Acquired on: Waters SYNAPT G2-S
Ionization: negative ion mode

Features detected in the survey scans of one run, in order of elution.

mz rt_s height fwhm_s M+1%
354.932 62 1.9e3 20 -
154.998 62 1.4e3 16 -
151.026 62 1.2e3 20 -
347.945 62 1.0e3 16 -
128.035 66 6.1e3 12 -
387.017 66 2.2e3 15 -
280.988 66 1.7e3 15 -
160.061 66 1.6e3 15 -
213.001 66 1.1e3 20 -
222.991 71 3.8e4 16 -
204.981 71 1.1e4 20 -
240.051 71 5.0e3 13 -
302.051 71 4.9e3 13 -
342.043 71 4.4e3 16 -
383.118 71 3.1e3 20 -
285.060 71 2.6e3 13 -
320.061 71 1.9e3 13 -
359.097 71 1.9e3 16 -
159.066 71 1.5e3 13 -
188.056 71 1.4e3 16 -
342.941 71 1.0e3 12 -
221.066 74 1.1e4 12 -
189.040 74 9.9e3 16 -
263.022 74 7.0e3 16 11
214.018 74 6.2e3 16 -
190.965 74 3.2e3 16 -
117.019 74 1.9e3 16 -
225.062 79 2.1e4 16 10
197.068 79 1.9e4 16 -
192.981 79 1.9e4 16 -
147.030 79 5.6e3 16 -
328.044 79 4.0e3 16 15
180.066 79 3.3e3 16 -
154.062 79 1.6e3 16 -
191.001 79 1.5e3 16 -
183.052 79 1.1e3 16 -
260.023 82 5.2e4 16 -
282.005 82 1.9e4 16 10
188.986 82 6.6e3 16 -
324.072 87 7.5e3 12 -
232.029 87 4.5e3 15 -
167.035 87 4.2e3 15 -
161.046 87 2.1e3 20 -
202.018 87 1.9e3 20 11
280.028 87 1.2e3 15 -
166.014 87 1.0e3 20 -
138.056 90 7.6e3 12 -
180.053 90 5.7e3 12 -
365.134 90 2.8e3 23 -
144.067 90 2.4e3 16 -
205.035 90 2.2e3 16 -
103.040 90 1.7e3 20 -
198.040 90 1.7e3 25 -
174.956 90 1.5e3 56 -
183.049 90 1.2e3 16 -
230.049 94 6.1e3 15 12
215.104 94 5.4e3 15 -
234.992 94 2.3e3 15 -
163.061 94 2.0e3 15 -
319.066 99 2.1e4 13 -
142.051 99 4.7e3 16 -
341.048 99 3.2e3 16 -
143.035 99 1.1e3 28 -
181.037 102 2.5e5 13 -
383.118 102 2.1e4 13 -
138.031 102 1.4e4 13 -
183.041 102 1.0e3 13 -
165.042 107 1.1e5 13 7
264.054 107 9.7e3 16 12
315.071 107 5.0e3 13 -
191.002 107 4.9e3 16 -
129.019 107 2.9e3 16 -
122.036 107 1.6e3 24 -
227.997 110 1.1e5 17 7
197.046 110 1.1e4 17 -
379.160 110 3.6e3 33 -
243.991 110 2.9e3 13 -
108.046 110 2.1e3 16 -
152.035 110 1.6e3 33 -
173.046 110 1.1e3 13 -
274.002 115 2.0e5 12 -
233.012 115 5.6e4 15 8
355.089 115 1.3e4 15 -
220.976 115 1.2e4 12 -
191.056 115 9.0e3 15 -
161.046 115 8.0e3 15 -
258.007 115 7.6e3 12 -
301.056 115 4.6e3 15 -
153.056 115 4.1e3 20 -
384.129 115 3.9e3 28 -
260.023 115 3.8e3 15 -
162.022 115 2.5e3 37 -
371.085 115 2.2e3 20 -
429.102 115 2.0e3 24 -
307.049 115 1.9e3 20 -
345.082 115 1.8e3 20 -
218.013 115 1.6e3 20 -
229.071 115 1.5e3 28 -
198.077 115 1.5e3 20 -
393.141 115 1.2e3 20 -
217.071 115 1.0e3 24 -
391.122 115 1.0e3 24 -
195.053 119 1.6e6 12 -
218.997 119 1.6e5 17 -
204.981 119 4.1e4 15 7
278.070 119 3.1e4 12 -
137.024 119 3.0e4 17 -
393.104 119 2.6e4 17 -
377.145 119 2.3e4 17 -
232.976 119 1.7e4 15 -
249.007 119 1.5e4 17 -
125.025 119 1.4e4 17 -
139.040 119 9.1e3 33 -
124.041 119 8.8e3 20 -
300.072 119 7.2e3 25 -
153.020 119 6.3e3 17 -
246.008 119 6.0e3 17 -
357.082 119 5.8e3 20 -
148.041 119 5.1e3 28 -
215.997 119 4.2e3 24 -
201.113 119 2.8e3 15 -
189.077 119 2.7e3 17 -
262.987 119 2.3e3 12 -
329.086 119 2.3e3 20 -
389.107 119 2.2e3 24 -
366.082 119 1.7e3 28 -
355.066 119 1.7e3 25 -
379.064 119 1.3e3 24 -
290.033 119 1.1e3 17 -
231.087 119 1.1e3 25 -
324.072 122 2.5e5 15 -
246.992 122 6.9e4 15 -
179.057 122 4.2e4 15 -
230.997 122 4.0e4 20 10
343.067 122 3.6e4 15 -
303.072 122 2.8e4 12 -
175.025 122 1.5e4 40 -
167.035 122 1.3e4 15 -
113.025 122 1.3e4 40 -
227.104 122 1.1e4 12 -
193.035 122 1.0e4 15 -
369.081 122 7.5e3 15 -
363.164 122 7.4e3 29 -
365.049 122 6.4e3 20 -
340.071 122 5.8e3 20 -
267.097 122 5.0e3 12 -
145.062 122 5.0e3 15 -
131.035 122 3.5e3 24 -
165.019 122 3.3e3 20 -
147.066 122 3.1e3 12 -
284.125 122 2.9e3 20 -
164.035 122 2.7e3 12 -
277.040 122 2.4e3 32 -
245.114 122 2.3e3 17 -
354.083 122 2.1e3 37 -
313.092 122 2.1e3 15 -
401.107 122 2.1e3 29 -
325.052 122 1.2e3 20 -
403.123 122 1.1e3 25 -
188.987 127 6.5e5 13 -
109.030 127 8.7e4 17 -
361.150 127 7.0e4 21 16
194.046 127 4.2e4 20 -
305.033 127 3.0e4 13 -
375.129 127 2.0e4 25 20
223.061 127 1.8e4 13 -
303.017 127 1.5e4 17 -
399.092 127 1.4e4 17 -
157.051 127 1.4e4 20 -
150.056 127 1.2e4 20 -
181.051 127 1.2e4 13 -
330.029 127 1.1e4 13 -
543.134 127 1.1e4 24 23
229.119 127 9.5e3 37 -
415.160 127 6.7e3 21 -
417.176 127 6.0e3 13 16
111.009 127 5.2e3 12 -
343.102 127 4.6e3 20 -
228.088 127 3.5e3 20 -
163.040 127 3.3e3 24 -
397.111 127 3.2e3 37 -
401.145 127 3.1e3 13 -
413.108 127 2.7e3 25 -
187.007 127 2.6e3 32 -
135.045 127 2.6e3 36 -
387.129 127 2.6e3 17 -
301.129 127 2.4e3 13 -
145.050 127 2.2e3 25 -
292.086 127 1.9e3 20 -
415.123 127 1.9e3 29 -
565.115 127 1.5e3 29 -
385.075 127 1.4e3 24 -
259.130 127 1.3e3 28 -
455.116 127 1.2e3 24 -
387.092 127 1.1e3 28 -
371.098 131 9.2e4 17 -
261.007 131 3.0e4 24 10
393.080 131 2.4e4 17 -
300.018 131 2.3e4 13 -
317.034 131 2.2e4 21 -
285.145 131 1.7e4 29 -
121.030 131 1.5e4 13 -
211.061 131 1.2e4 17 -
151.040 131 9.2e3 29 10
277.002 131 8.3e3 32 -
465.103 131 5.2e3 24 -
197.046 131 4.4e3 17 -
247.028 131 4.2e3 20 -
209.044 131 4.1e3 21 -
149.061 131 4.0e3 12 -
353.088 131 3.0e3 25 -
293.124 131 3.0e3 17 -
429.137 131 2.4e3 29 -
137.061 131 2.2e3 36 -
381.081 131 2.0e3 33 -
134.038 131 1.5e3 29 -
404.200 131 1.3e3 37 -
303.145 131 1.2e3 12 -
359.133 135 3.0e4 17 17
258.992 135 1.5e4 17 -
275.023 135 1.5e4 17 -
341.087 135 1.2e4 20 15
289.002 135 9.8e3 17 -
179.034 135 4.6e3 25 -
242.996 135 4.2e3 21 -
317.087 135 4.1e3 12 -
272.023 135 3.2e3 25 -
291.017 135 2.3e3 45 -
383.096 135 2.2e3 33 -
173.081 135 2.2e3 12 -
213.076 135 1.5e3 40 -
203.002 139 4.0e5 25 -
245.012 139 2.6e5 17 -
218.997 139 6.3e4 17 -
369.081 139 2.5e4 20 17
123.045 139 2.4e4 17 -
357.117 139 1.2e4 29 19
165.056 139 1.1e4 17 -
273.006 139 8.2e3 24 -
270.991 139 7.7e3 29 -
391.063 139 4.8e3 29 -
191.035 139 3.1e3 24 -
385.112 139 2.9e3 32 -
255.087 139 2.8e3 15 -
161.024 139 2.5e3 29 -
425.107 139 2.0e3 45 -
176.028 139 1.1e3 40 -
212.002 144 3.3e6 12 -
289.037 144 2.1e4 15 -
338.087 144 1.1e4 29 -
377.143 144 9.6e3 15 -
167.035 144 4.7e3 20 -
383.043 144 3.8e3 20 -
417.138 144 2.1e3 40 -
399.128 144 1.8e3 33 -
178.051 147 2.8e6 12 -
287.022 147 8.2e5 12 -
145.061 147 1.4e5 17 -
207.065 147 5.2e4 12 -
250.071 147 2.3e4 25 -
233.011 147 1.3e4 17 -
373.111 147 7.4e3 12 20
263.022 147 6.0e3 24 -
160.040 147 5.8e3 20 -
399.164 147 4.6e3 37 22
195.065 147 4.6e3 17 -
405.211 147 4.1e3 20 -
246.990 147 3.8e3 17 -
128.035 147 3.7e3 25 -
355.102 147 2.4e3 37 -
443.191 147 2.1e3 40 27
225.077 147 2.1e3 29 -
285.134 147 1.7e3 29 -
299.021 147 1.4e3 17 -
197.129 147 1.4e3 17 -
313.037 147 1.1e3 29 -
241.118 151 2.3e5 15 -
230.012 151 7.6e4 32 -
367.101 151 3.8e4 24 18
261.042 151 1.5e4 20 -
220.061 151 1.2e4 28 -
309.105 151 5.8e3 12 -
415.031 151 5.4e3 15 -
335.133 151 4.6e3 20 -
201.113 151 4.0e3 37 -
243.123 151 3.3e3 29 -
525.121 151 3.1e3 28 -
246.038 151 2.9e3 12 -
371.133 151 2.8e3 20 -
443.158 151 2.6e3 37 -
395.094 151 2.4e3 24 -
181.086 151 2.2e3 20 -
197.081 151 1.5e3 15 -
343.139 156 2.5e5 17 15
259.028 156 3.8e4 25 -
401.180 156 2.4e4 25 19
257.012 156 1.6e4 13 -
411.126 156 1.4e4 17 -
259.117 156 7.7e3 17 -
363.164 156 5.8e3 17 -
177.055 156 4.5e3 17 -
281.100 156 3.0e3 17 -
179.071 156 2.6e3 17 -
183.066 156 1.8e3 17 -
479.115 156 1.7e3 20 -
469.167 156 1.4e3 13 -
215.092 159 3.6e3 17 -
199.097 159 3.3e3 37 -
229.017 159 2.3e3 20 -
439.123 159 2.1e3 17 -
285.007 159 2.0e3 37 -
301.037 159 1.4e3 24 -
237.075 159 1.3e3 20 -
205.050 159 1.3e3 40 -
203.002 164 2.1e5 13 -
379.102 164 6.6e3 17 -
245.049 164 4.8e3 20 -
172.097 164 4.7e3 17 -
341.124 164 2.6e3 33 -
347.133 164 2.4e3 33 -
331.102 164 1.9e3 21 -
130.088 164 1.7e3 32 -
369.117 164 1.4e3 40 -
345.155 167 1.5e5 13 15
331.121 167 6.7e4 13 -
350.087 167 3.5e4 17 -
243.134 167 2.7e4 13 -
413.142 167 9.9e3 25 -
469.133 167 6.8e3 20 -
239.091 167 4.6e3 32 -
403.159 167 3.8e3 44 -
333.119 167 3.7e3 20 -
447.222 167 3.6e3 32 -
353.087 167 3.5e3 24 -
372.070 167 2.2e3 24 -
307.139 167 2.1e3 15 -
419.190 167 2.0e3 61 -
349.150 167 1.8e3 20 -
397.149 167 1.3e3 65 -
187.008 172 4.9e6 12 8
107.051 172 3.3e5 12 -
254.996 172 1.3e3 37 -
363.129 172 1.3e3 24 -
273.008 176 5.0e4 12 -
427.197 176 2.8e4 17 25
193.051 176 1.2e4 20 -
217.018 176 5.6e3 41 -
527.248 176 2.7e3 48 -
495.184 176 1.3e3 52 -
203.002 179 6.4e4 12 -
113.025 179 2.1e4 15 -
195.066 179 1.7e4 20 -
351.070 179 1.6e4 20 -
175.025 179 1.5e4 15 -
150.056 179 1.0e4 57 -
123.046 179 8.2e3 12 -
153.020 179 2.7e3 15 -
225.077 179 1.5e3 24 -
157.015 179 1.2e3 28 -
401.181 184 6.5e3 17 -
381.028 184 5.7e3 17 -
227.129 184 2.5e3 25 -
301.071 184 2.2e3 17 -
477.102 184 1.3e3 28 -
255.135 187 2.2e5 13 -
145.062 187 5.4e4 17 -
283.028 187 2.3e4 12 15
403.197 187 1.3e4 17 -
383.098 187 9.0e3 17 -
165.056 187 6.1e3 17 11
203.072 187 5.5e3 12 -
447.223 187 4.8e3 17 21
373.114 187 3.4e3 13 -
385.113 187 3.0e3 17 -
401.143 187 2.0e3 17 -
212.003 192 1.0e4 16 11
185.082 192 6.2e3 25 -
207.065 192 4.5e3 16 -
459.151 192 4.0e3 23 -
431.228 192 3.1e3 16 -
375.129 192 2.4e3 28 19
439.123 192 1.4e3 16 -
147.045 192 1.4e3 20 -
241.108 192 1.1e3 28 -
497.238 196 1.3e4 28 26
239.090 196 3.5e3 20 -
429.212 196 3.4e3 48 28
297.044 196 2.5e3 16 -
437.108 196 2.2e3 16 -
206.082 196 2.0e3 23 -
243.124 196 1.9e3 36 -
299.160 196 1.4e3 28 -
211.061 200 5.9e3 28 -
233.043 200 3.3e3 23 -
275.023 200 3.2e3 28 -
357.117 200 2.7e3 15 -
259.028 200 2.6e3 20 -
381.116 200 2.6e3 28 -
249.077 200 2.3e3 20 -
523.217 200 2.3e3 20 -
